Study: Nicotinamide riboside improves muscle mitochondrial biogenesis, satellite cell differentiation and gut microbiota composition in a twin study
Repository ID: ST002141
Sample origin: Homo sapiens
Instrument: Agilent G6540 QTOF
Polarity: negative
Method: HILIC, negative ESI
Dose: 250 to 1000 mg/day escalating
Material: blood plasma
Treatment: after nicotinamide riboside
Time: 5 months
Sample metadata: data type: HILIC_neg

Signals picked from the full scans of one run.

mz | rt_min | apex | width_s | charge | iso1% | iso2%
418.989 | 2.60 | 8.5e2 | 6 | - | - | -
512.996 | 2.60 | 8.4e2 | 25 | - | - | -
699.004 | 2.60 | 8.3e2 | 8 | - | - | -
499.002 | 2.61 | 9.6e2 | 6 | - | - | -
341.001 | 2.61 | 9.4e2 | 3 | - | - | -
480.998 | 2.61 | 8.8e2 | 37 | - | - | -
526.993 | 2.61 | 8.8e2 | 10 | - | - | -
679.004 | 2.61 | 8.5e2 | 8 | - | - | -
599.003 | 2.61 | 8.2e2 | 10 | - | - | -
314.993 | 2.62 | 1.2e3 | 7 | - | - | -
737.003 | 2.62 | 8.3e2 | 29 | - | - | -
845.005 | 2.62 | 8.3e2 | 16 | - | - | -
496.991 | 2.62 | 8.2e2 | 6 | - | - | -
438.997 | 2.63 | 1.2e3 | 15 | - | - | -
882.997 | 2.63 | 8.6e2 | 26 | - | - | -
284.995 | 2.63 | 8.6e2 | 10 | - | - | -
722.997 | 2.63 | 8.4e2 | 30 | - | - | -
671.001 | 2.63 | 8.4e2 | 34 | - | - | -
638.996 | 2.63 | 8.4e2 | 8 | - | - | -
685.000 | 2.63 | 8.2e2 | 12 | - | - | -
590.994 | 2.63 | 8.2e2 | 13 | - | - | -
468.995 | 2.64 | 1.2e3 | 25 | - | - | -
728.998 | 2.64 | 9.4e2 | 13 | - | - | -
410.992 | 2.64 | 9.3e2 | 39 | - | - | -
362.995 | 2.64 | 9.3e2 | 14 | - | - | -
540.992 | 2.64 | 9.2e2 | 6 | - | - | -
736.993 | 2.64 | 8.6e2 | 12 | - | - | -
661.001 | 2.64 | 8.2e2 | 7 | - | - | -
587.003 | 2.64 | 8.1e2 | 7 | - | - | -
338.992 | 2.65 | 1.0e3 | 17 | - | - | -
444.992 | 2.65 | 9.6e2 | 29 | - | - | -
558.991 | 2.65 | 9.6e2 | 10 | - | - | -
528.995 | 2.65 | 9.5e2 | 28 | - | - | -
398.996 | 2.65 | 9.5e2 | 13 | - | - | -
875.004 | 2.65 | 9.1e2 | 32 | - | - | -
348.991 | 2.65 | 9.0e2 | 13 | - | - | -
324.994 | 2.66 | 1.2e3 | 18 | - | - | -
484.991 | 2.66 | 1.0e3 | 5 | - | - | -
430.990 | 2.66 | 9.6e2 | 6 | - | - | -
684.993 | 2.66 | 9.1e2 | 23 | - | - | -
647.002 | 2.66 | 8.6e2 | 4 | - | - | -
420.995 | 2.67 | 1.2e3 | 60 | - | - | -
675.002 | 2.67 | 8.8e2 | 16 | - | - | -
404.998 | 2.68 | 9.3e2 | 24 | - | - | -
436.999 | 2.69 | 9.9e2 | 8 | - | - | -
550.988 | 2.69 | 9.2e2 | 4 | - | - | -
482.991 | 2.69 | 8.7e2 | 5 | - | - | -
456.995 | 2.70 | 1.2e3 | 39 | - | - | -
346.994 | 2.70 | 9.5e2 | 20 | - | - | -
604.999 | 2.70 | 9.4e2 | 11 | - | - | -
474.993 | 2.70 | 8.4e2 | 16 | - | - | -
336.993 | 2.71 | 1.1e3 | 9 | - | - | -
622.999 | 2.71 | 9.9e2 | 57 | - | - | -
662.998 | 2.71 | 9.6e2 | 31 | - | - | -
538.997 | 2.71 | 9.5e2 | 15 | - | - | -
380.996 | 2.71 | 8.7e2 | 35 | - | - | -
388.998 | 2.72 | 1.2e3 | 15 | - | - | -
432.995 | 2.72 | 1.1e3 | 21 | - | - | -
476.993 | 2.72 | 9.7e2 | 17 | - | - | -
422.998 | 2.72 | 9.7e2 | 23 | - | - | -
362.987 | 2.72 | 9.4e2 | 8 | - | - | -
833.002 | 2.72 | 8.5e2 | 18 | - | - | -
368.990 | 2.73 | 1.1e3 | 21 | - | - | -
316.988 | 2.73 | 9.9e2 | 12 | - | - | -
603.002 | 2.73 | 9.9e2 | 8 | - | - | -
516.997 | 2.73 | 9.8e2 | 31 | - | - | -
446.997 | 2.73 | 9.7e2 | 32 | - | - | -
676.999 | 2.73 | 9.2e2 | 22 | - | - | -
546.998 | 2.74 | 1.1e3 | 18 | - | - | -
250.993 | 2.74 | 1.0e3 | 12 | - | - | -
645.000 | 2.74 | 9.9e2 | 34 | - | - | -
711.003 | 2.74 | 9.6e2 | 24 | - | - | -
462.991 | 2.74 | 9.5e2 | 24 | - | - | -
696.998 | 2.74 | 9.4e2 | 20 | - | - | -
480.995 | 2.74 | 9.2e2 | 11 | - | - | -
592.997 | 2.74 | 9.0e2 | 11 | - | - | -
500.997 | 2.74 | 8.9e2 | 9 | - | - | -
388.991 | 2.75 | 9.9e2 | 6 | - | - | -
473.003 | 2.75 | 9.3e2 | 9 | - | - | -
354.995 | 2.75 | 9.2e2 | 18 | - | - | -
412.985 | 2.75 | 8.8e2 | 6 | - | - | -
758.995 | 2.75 | 8.7e2 | 9 | - | - | -
658.994 | 2.75 | 8.6e2 | 5 | - | - | -
783.013 | 2.75 | 8.3e2 | 4 | - | - | -
789.004 | 2.75 | 8.1e2 | 18 | - | - | -
296.993 | 2.76 | 9.5e2 | 14 | - | - | -
585.000 | 2.76 | 8.9e2 | 4 | - | - | -
352.991 | 2.76 | 8.8e2 | 10 | - | - | -
304.999 | 2.76 | 8.4e2 | 7 | - | - | -
424.988 | 2.76 | 8.4e2 | 6 | - | - | -
510.994 | 2.76 | 8.3e2 | 23 | - | - | -
574.989 | 2.76 | 8.2e2 | 4 | - | - | -
472.997 | 2.77 | 1.2e3 | 35 | - | - | -
504.997 | 2.77 | 1.2e3 | 42 | - | - | -
582.997 | 2.77 | 1.1e3 | 13 | - | - | -
256.989 | 2.77 | 1.0e3 | 25 | - | - | -
486.996 | 2.77 | 1.0e3 | 4 | - | - | -
292.986 | 2.77 | 9.5e2 | 29 | - | - | -
599.002 | 2.77 | 8.6e2 | 10 | - | - | -
440.999 | 2.78 | 1.2e3 | 13 | - | - | -
508.999 | 2.78 | 1.1e3 | 7 | - | - | -
660.997 | 2.78 | 1.0e3 | 9 | - | - | -
664.995 | 2.78 | 9.4e2 | 20 | - | - | -
492.996 | 2.78 | 8.8e2 | 45 | - | - | -
641.001 | 2.78 | 8.7e2 | 10 | - | - | -
653.005 | 2.79 | 1.1e3 | 5 | - | - | -
306.997 | 2.79 | 1.0e3 | 22 | - | - | -
402.999 | 2.79 | 1.0e3 | 8 | - | - | -
412.996 | 2.79 | 8.2e2 | 4 | - | - | -
341.003 | 2.80 | 1.2e3 | 9 | - | - | -
514.996 | 2.80 | 1.1e3 | 26 | - | - | -
458.989 | 2.80 | 1.1e3 | 25 | - | - | -
346.995 | 2.80 | 1.0e3 | 26 | - | - | -
342.993 | 2.80 | 9.6e2 | 15 | - | - | -
708.999 | 2.80 | 9.4e2 | 10 | - | - | -
314.989 | 2.80 | 8.9e2 | 12 | - | - | -
364.993 | 2.80 | 8.4e2 | 9 | - | - | -
717.002 | 2.80 | 8.3e2 | 9 | - | - | -
482.996 | 2.81 | 1.2e3 | 64 | - | - | -
326.988 | 2.81 | 1.2e3 | 6 | - | - | -
302.991 | 2.81 | 8.3e2 | 5 | - | - | -
522.995 | 2.82 | 1.1e3 | 16 | - | - | -
294.991 | 2.82 | 1.0e3 | 4 | - | - | -
649.003 | 2.82 | 9.7e2 | 23 | - | - | -
348.992 | 2.82 | 9.2e2 | 6 | - | - | -
692.999 | 2.82 | 8.2e2 | 22 | - | - | -
320.995 | 2.82 | 8.2e2 | 11 | - | - | -
602.995 | 2.83 | 1.1e3 | 50 | - | - | -
356.991 | 2.83 | 1.1e3 | 6 | - | - | -
621.001 | 2.83 | 8.8e2 | 38 | - | - | -
318.986 | 2.84 | 1.3e3 | 26 | - | - | -
248.961 | 2.84 | 1.2e3 | 21 | - | - | -
560.998 | 2.84 | 1.2e3 | 23 | - | - | -
382.996 | 2.84 | 1.0e3 | 53 | - | - | -
378.994 | 2.84 | 1.0e3 | 4 | - | - | -
666.998 | 2.84 | 9.4e2 | 25 | - | - | -
672.997 | 2.84 | 8.8e2 | 19 | - | - | -
715.000 | 2.84 | 8.7e2 | 25 | - | - | -
702.999 | 2.84 | 8.6e2 | 15 | - | - | -
510.997 | 2.85 | 9.7e2 | 13 | - | - | -
638.998 | 2.85 | 9.5e2 | 13 | - | - | -
334.987 | 2.85 | 9.2e2 | 13 | - | - | -
404.999 | 2.85 | 8.5e2 | 15 | - | - | -
370.992 | 2.86 | 1.1e3 | 10 | - | - | -
558.997 | 2.86 | 1.1e3 | 9 | - | - | -
304.991 | 2.86 | 9.6e2 | 9 | - | - | -
134.865 | 2.86 | 8.5e2 | 14 | - | - | -
567.001 | 2.87 | 1.1e3 | 20 | - | - | -
230.988 | 2.87 | 1.0e3 | 6 | - | - | -
587.000 | 2.87 | 9.4e2 | 14 | - | - | -
130.993 | 2.87 | 8.9e2 | 13 | - | - | -
554.996 | 2.88 | 1.0e3 | 7 | - | - | -
294.985 | 2.88 | 9.9e2 | 13 | - | - | -
448.998 | 2.88 | 9.2e2 | 10 | - | - | -
689.002 | 2.88 | 9.0e2 | 15 | - | - | -
650.996 | 2.88 | 8.4e2 | 27 | - | - | -
753.002 | 2.88 | 8.4e2 | 10 | - | - | -
659.000 | 2.88 | 8.3e2 | 6 | - | - | -
362.992 | 2.89 | 1.1e3 | 14 | - | - | -
438.996 | 2.89 | 9.2e2 | 19 | - | - | -
624.999 | 2.89 | 8.7e2 | 44 | - | - | -
256.988 | 2.90 | 1.1e3 | 21 | - | - | -
518.999 | 2.90 | 9.8e2 | 15 | - | - | -
484.997 | 2.90 | 9.7e2 | 31 | - | - | -
406.991 | 2.90 | 9.4e2 | 8 | - | - | -
296.997 | 2.90 | 9.1e2 | 14 | - | - | -
534.998 | 2.91 | 1.3e3 | 46 | - | - | -
340.998 | 2.91 | 1.1e3 | 23 | - | - | -
118.992 | 2.91 | 1.0e3 | 9 | - | - | -
634.998 | 2.91 | 9.9e2 | 20 | - | - | -
550.997 | 2.91 | 9.3e2 | 28 | - | - | -
228.992 | 2.91 | 8.9e2 | 11 | - | - | -
588.996 | 2.91 | 8.4e2 | 14 | - | - | -
468.996 | 2.92 | 9.6e2 | 7 | - | - | -
506.991 | 2.92 | 9.3e2 | 19 | - | - | -
526.995 | 2.92 | 9.3e2 | 9 | - | - | -
212.996 | 2.92 | 8.7e2 | 8 | - | - | -
632.994 | 2.92 | 8.7e2 | 5 | - | - | -
593.000 | 2.92 | 8.3e2 | 10 | - | - | -
598.994 | 2.92 | 8.2e2 | 6 | - | - | -
717.000 | 2.92 | 8.2e2 | 15 | - | - | -
727.001 | 2.92 | 8.1e2 | 13 | - | - | -
520.999 | 2.93 | 1.0e3 | 6 | - | - | -
486.999 | 2.93 | 1.0e3 | 11 | - | - | -
560.992 | 2.93 | 9.6e2 | 8 | - | - | -
533.000 | 2.93 | 9.3e2 | 20 | - | - | -
568.999 | 2.93 | 8.9e2 | 7 | - | - | -
498.996 | 2.94 | 1.2e3 | 13 | - | - | -
394.991 | 2.94 | 1.0e3 | 23 | - | - | -
338.990 | 2.94 | 1.0e3 | 4 | - | - | -
446.999 | 2.94 | 1.0e3 | 21 | - | - | -
704.999 | 2.94 | 9.3e2 | 29 | - | - | -
470.997 | 2.95 | 1.1e3 | 43 | - | - | -
530.997 | 2.95 | 1.0e3 | 17 | - | - | -
584.999 | 2.95 | 9.9e2 | 12 | - | - | -
454.996 | 2.95 | 9.2e2 | 10 | - | - | -
476.989 | 2.95 | 8.8e2 | 8 | - | - | -
392.989 | 2.96 | 1.1e3 | 29 | - | - | -
336.994 | 2.96 | 9.9e2 | 14 | - | - | -
378.996 | 2.96 | 8.9e2 | 9 | - | - | -
386.987 | 2.96 | 8.9e2 | 4 | - | - | -
688.993 | 2.96 | 8.4e2 | 11 | - | - | -
630.998 | 2.96 | 8.4e2 | 4 | - | - | -
556.998 | 2.96 | 8.3e2 | 22 | - | - | -
546.999 | 2.97 | 1.0e3 | 24 | - | - | -
433.000 | 2.97 | 1.0e3 | 8 | - | - | -
580.998 | 2.97 | 9.7e2 | 37 | - | - | -
729.004 | 2.97 | 8.8e2 | 15 | - | - | -
564.995 | 2.97 | 8.7e2 | 12 | - | - | -
667.003 | 2.97 | 8.7e2 | 20 | - | - | -
633.003 | 2.97 | 8.7e2 | 12 | - | - | -
307.002 | 2.98 | 1.1e3 | 3 | - | - | -
576.997 | 2.98 | 1.0e3 | 37 | - | - | -
434.999 | 2.98 | 9.4e2 | 10 | - | - | -
579.001 | 2.98 | 9.2e2 | 9 | - | - | -
426.991 | 2.98 | 8.7e2 | 5 | - | - | -
626.995 | 2.98 | 8.6e2 | 19 | - | - | -
440.994 | 2.99 | 1.2e3 | 11 | - | - | -
434.993 | 2.99 | 1.1e3 | 32 | - | - | -
537.000 | 2.99 | 9.7e2 | 7 | - | - | -
432.992 | 2.99 | 9.6e2 | 12 | - | - | -
280.984 | 2.99 | 9.3e2 | 15 | - | - | -
544.994 | 2.99 | 9.1e2 | 32 | - | - | -
796.998 | 2.99 | 9.0e2 | 4 | - | - | -
274.994 | 2.99 | 8.7e2 | 9 | - | - | -
570.996 | 2.99 | 8.6e2 | 6 | - | - | -
733.008 | 2.99 | 8.5e2 | 10 | - | - | -
448.990 | 3.00 | 1.1e3 | 9 | - | - | -
372.998 | 3.00 | 1.0e3 | 13 | - | - | -
617.000 | 3.00 | 9.7e2 | 18 | - | - | -
524.992 | 3.00 | 9.1e2 | 16 | - | - | -
695.000 | 3.00 | 8.3e2 | 12 | - | - | -
420.998 | 3.01 | 1.1e3 | 10 | - | - | -
572.996 | 3.01 | 1.0e3 | 22 | - | - | -
422.999 | 3.01 | 9.4e2 | 15 | - | - | -
865.006 | 3.01 | 8.8e2 | 15 | - | - | -
525.001 | 3.01 | 8.8e2 | 21 | - | - | -
594.995 | 3.01 | 8.8e2 | 6 | - | - | -
743.006 | 3.01 | 8.4e2 | 13 | - | - | -
791.005 | 3.02 | 1.0e3 | 10 | - | - | -
566.997 | 3.02 | 9.7e2 | 16 | - | - | -
354.987 | 3.02 | 9.6e2 | 9 | - | - | -
494.998 | 3.02 | 9.5e2 | 10 | - | - | -
707.003 | 3.02 | 9.2e2 | 17 | - | - | -
348.994 | 3.02 | 8.9e2 | 24 | - | - | -
569.003 | 3.02 | 8.9e2 | 7 | - | - | -
324.993 | 3.03 | 1.2e3 | 17 | - | - | -
490.993 | 3.03 | 1.2e3 | 37 | - | - | -
396.992 | 3.03 | 1.1e3 | 19 | - | - | -
699.002 | 3.03 | 1.0e3 | 26 | - | - | -
262.995 | 3.03 | 9.9e2 | 10 | - | - | -
406.994 | 3.03 | 9.8e2 | 13 | - | - | -
436.994 | 3.03 | 9.8e2 | 17 | - | - | -
480.995 | 3.03 | 9.2e2 | 18 | - | - | -
478.994 | 3.03 | 8.5e2 | 9 | - | - | -
190.994 | 3.03 | 8.4e2 | 9 | - | - | -
645.006 | 3.03 | 8.3e2 | 12 | - | - | -
472.996 | 3.03 | 8.3e2 | 8 | - | - | -
474.989 | 3.03 | 8.3e2 | 4 | - | - | -
314.992 | 3.04 | 1.1e3 | 11 | - | - | -
356.989 | 3.04 | 1.0e3 | 2 | - | - | -
416.995 | 3.04 | 8.8e2 | 18 | - | - | -
360.992 | 3.04 | 8.1e2 | 7 | - | - | -
503.001 | 3.05 | 9.3e2 | 15 | - | - | -
687.006 | 3.05 | 9.0e2 | 10 | - | - | -
432.998 | 3.05 | 8.2e2 | 7 | - | - | -
488.995 | 3.06 | 1.3e3 | 10 | - | - | -
180.988 | 3.06 | 9.8e2 | 9 | - | - | -
568.995 | 3.06 | 9.0e2 | 14 | - | - | -
737.001 | 3.06 | 8.8e2 | 12 | - | - | -
230.987 | 3.06 | 8.7e2 | 13 | - | - | -
608.999 | 3.06 | 8.6e2 | 40 | - | - | -
322.993 | 3.06 | 8.3e2 | 30 | - | - | -
859.003 | 3.06 | 8.3e2 | 16 | - | - | -
268.987 | 3.07 | 1.1e3 | 13 | - | - | -
440.999 | 3.07 | 1.0e3 | 9 | - | - | -
240.992 | 3.07 | 9.7e2 | 6 | - | - | -
514.995 | 3.07 | 9.6e2 | 9 | - | - | -
761.002 | 3.07 | 8.9e2 | 37 | - | - | -
829.005 | 3.07 | 8.8e2 | 8 | - | - | -
549.005 | 3.07 | 8.4e2 | 9 | - | - | -
306.994 | 3.07 | 8.2e2 | 11 | - | - | -
510.999 | 3.09 | 1.0e3 | 8 | - | - | -
482.996 | 3.09 | 1.0e3 | 17 | - | - | -
394.985 | 3.09 | 9.5e2 | 9 | - | - | -
392.989 | 3.09 | 9.4e2 | 10 | - | - | -
578.997 | 3.09 | 9.4e2 | 4 | - | - | -
481.002 | 3.09 | 8.7e2 | 5 | - | - | -
651.002 | 3.09 | 8.6e2 | 9 | - | - | -
383.000 | 3.09 | 8.3e2 | 7 | - | - | -
290.990 | 3.09 | 8.2e2 | 6 | - | - | -
338.995 | 3.10 | 1.3e3 | 10 | - | - | -
532.992 | 3.10 | 1.0e3 | 7 | - | - | -
596.998 | 3.10 | 9.9e2 | 14 | - | - | -
454.996 | 3.10 | 9.9e2 | 7 | - | - | -
552.995 | 3.10 | 9.8e2 | 13 | - | - | -
582.997 | 3.10 | 9.8e2 | 16 | - | - | -
368.984 | 3.10 | 9.4e2 | 6 | - | - | -
320.998 | 3.10 | 9.0e2 | 14 | - | - | -
334.991 | 3.10 | 8.9e2 | 7 | - | - | -
643.007 | 3.10 | 8.7e2 | 13 | - | - | -
590.994 | 3.10 | 8.5e2 | 23 | - | - | -
679.001 | 3.10 | 8.3e2 | 7 | - | - | -
372.994 | 3.11 | 1.2e3 | 6 | - | - | -
598.994 | 3.11 | 1.1e3 | 6 | - | - | -
464.999 | 3.11 | 1.1e3 | 47 | - | - | -
500.994 | 3.11 | 1.1e3 | 38 | - | - | -
314.990 | 3.11 | 1.1e3 | 8 | - | - | -
473.007 | 3.11 | 1.0e3 | 6 | - | - | -
428.995 | 3.11 | 9.8e2 | 21 | - | - | -
430.996 | 3.11 | 9.3e2 | 31 | - | - | -
538.996 | 3.11 | 9.0e2 | 14 | - | - | -
492.994 | 3.11 | 8.9e2 | 12 | - | - | -
684.997 | 3.11 | 8.8e2 | 17 | - | - | -
520.994 | 3.11 | 8.3e2 | 12 | - | - | -
523.004 | 3.12 | 1.2e3 | 4 | - | - | -
418.992 | 3.12 | 1.2e3 | 23 | - | - | -
462.998 | 3.12 | 1.2e3 | 17 | - | - | -
244.986 | 3.12 | 1.0e3 | 9 | - | - | -
529.001 | 3.12 | 8.8e2 | 18 | - | - | -
939.012 | 3.12 | 8.3e2 | 23 | - | - | -
585.004 | 3.12 | 8.3e2 | 6 | - | - | -
434.998 | 3.12 | 8.2e2 | 5 | - | - | -
298.994 | 3.12 | 8.2e2 | 13 | - | - | -
522.995 | 3.13 | 1.0e3 | 12 | - | - | -
458.994 | 3.13 | 1.0e3 | 15 | - | - | -
564.996 | 3.13 | 9.1e2 | 9 | - | - | -
130.992 | 3.13 | 8.3e2 | 4 | - | - | -
356.994 | 3.14 | 1.1e3 | 8 | - | - | -
382.992 | 3.14 | 8.7e2 | 6 | - | - | -
478.994 | 3.14 | 8.2e2 | 5 | - | - | -
318.982 | 3.15 | 9.1e2 | 7 | - | - | -
540.992 | 3.15 | 8.8e2 | 6 | - | - | -
1222.457 | 3.17 | 1.3e3 | 5 | - | - | -
1474.337 | 3.18 | 9.5e2 | 4 | 1 | 53 | -
466.803 | 3.18 | 9.1e2 | 6 | - | - | -
1136.498 | 3.19 | 1.1e3 | 4 | 1 | 63 | 107
1220.456 | 3.19 | 1.0e3 | 4 | 1 | 68 | -
382.842 | 3.21 | 1.3e3 | 5 | - | - | -
374.993 | 3.26 | 9.8e2 | 6 | - | - | -
456.993 | 3.26 | 8.6e2 | 4 | - | - | -
424.992 | 3.27 | 1.0e3 | 4 | - | - | -
1000.082 | 3.27 | 9.2e2 | 3 | - | - | -
250.992 | 3.27 | 8.4e2 | 4 | - | - | -
379.002 | 3.27 | 8.2e2 | 3 | - | - | -
189.040 | 3.28 | 9.7e2 | 4 | - | - | -
708.352 | 3.28 | 8.9e2 | 4 | - | - | -
440.997 | 3.29 | 9.0e2 | 4 | - | - | -
112.896 | 3.30 | 1.3e3 | 4 | - | - | -
560.488 | 3.36 | 8.5e2 | 6 | - | - | -
450.998 | 3.37 | 1.1e3 | 6 | - | - | -
438.998 | 3.37 | 1.1e3 | 3 | - | - | -
230.987 | 3.37 | 1.1e3 | 2 | - | - | -
632.422 | 3.37 | 1.0e3 | 17 | - | - | -
442.992 | 3.37 | 9.9e2 | 6 | - | - | -
412.988 | 3.37 | 8.2e2 | 4 | - | - | -
555.004 | 3.38 | 1.2e3 | 4 | - | - | -
244.986 | 3.38 | 1.2e3 | 10 | - | - | -
260.760 | 3.38 | 1.1e3 | 8 | - | - | -
621.005 | 3.38 | 1.1e3 | 2 | - | - | -
558.489 | 3.38 | 1.0e3 | 15 | - | - | -
520.997 | 3.38 | 9.5e2 | 23 | - | - | -
424.989 | 3.38 | 9.4e2 | 7 | - | - | -
534.996 | 3.38 | 9.0e2 | 25 | - | - | -
160.842 | 3.38 | 8.8e2 | 14 | - | - | -
735.005 | 3.38 | 8.6e2 | 2 | - | - | -
556.491 | 3.39 | 1.2e3 | 12 | - | - | -
430.996 | 3.39 | 1.2e3 | 5 | - | - | -
575.000 | 3.39 | 1.1e3 | 7 | - | - | -
594.995 | 3.39 | 1.1e3 | 24 | - | - | -
506.999 | 3.39 | 1.1e3 | 12 | - | - | -
524.995 | 3.39 | 1.1e3 | 9 | - | - | -
677.001 | 3.39 | 1.1e3 | 26 | - | - | -
729.005 | 3.39 | 9.8e2 | 73 | - | - | -
285.001 | 3.39 | 9.7e2 | 4 | - | - | -
344.992 | 3.39 | 9.6e2 | 3 | - | - | -
614.997 | 3.39 | 9.5e2 | 8 | - | - | -
256.767 | 3.39 | 9.4e2 | 13 | - | - | -
478.994 | 3.39 | 8.6e2 | 4 | - | - | -
687.006 | 3.39 | 8.4e2 | 4 | - | - | -
292.992 | 3.39 | 8.3e2 | 5 | - | - | -
723.005 | 3.39 | 8.2e2 | 4 | - | - | -
452.996 | 3.40 | 1.3e3 | 6 | - | - | -
596.996 | 3.40 | 1.2e3 | 13 | - | - | -
623.001 | 3.40 | 1.2e3 | 20 | - | - | -
553.003 | 3.40 | 1.0e3 | 6 | - | - | -
564.998 | 3.40 | 1.0e3 | 12 | - | - | -
162.839 | 3.40 | 1.0e3 | 19 | - | - | -
420.998 | 3.40 | 1.0e3 | 15 | - | - | -
573.003 | 3.40 | 1.0e3 | 18 | - | - | -
681.002 | 3.40 | 9.7e2 | 38 | - | - | -
1008.076 | 3.40 | 9.6e2 | 4 | - | - | -
613.001 | 3.40 | 9.6e2 | 21 | - | - | -
616.999 | 3.40 | 9.4e2 | 21 | - | - | -
532.999 | 3.40 | 9.4e2 | 7 | - | - | -
554.494 | 3.40 | 9.1e2 | 8 | - | - | -
731.008 | 3.40 | 9.0e2 | 6 | - | - | -
625.002 | 3.40 | 8.2e2 | 6 | - | - | -
755.003 | 3.40 | 8.2e2 | 49 | - | - | -
416.996 | 3.41 | 1.2e3 | 13 | - | - | -
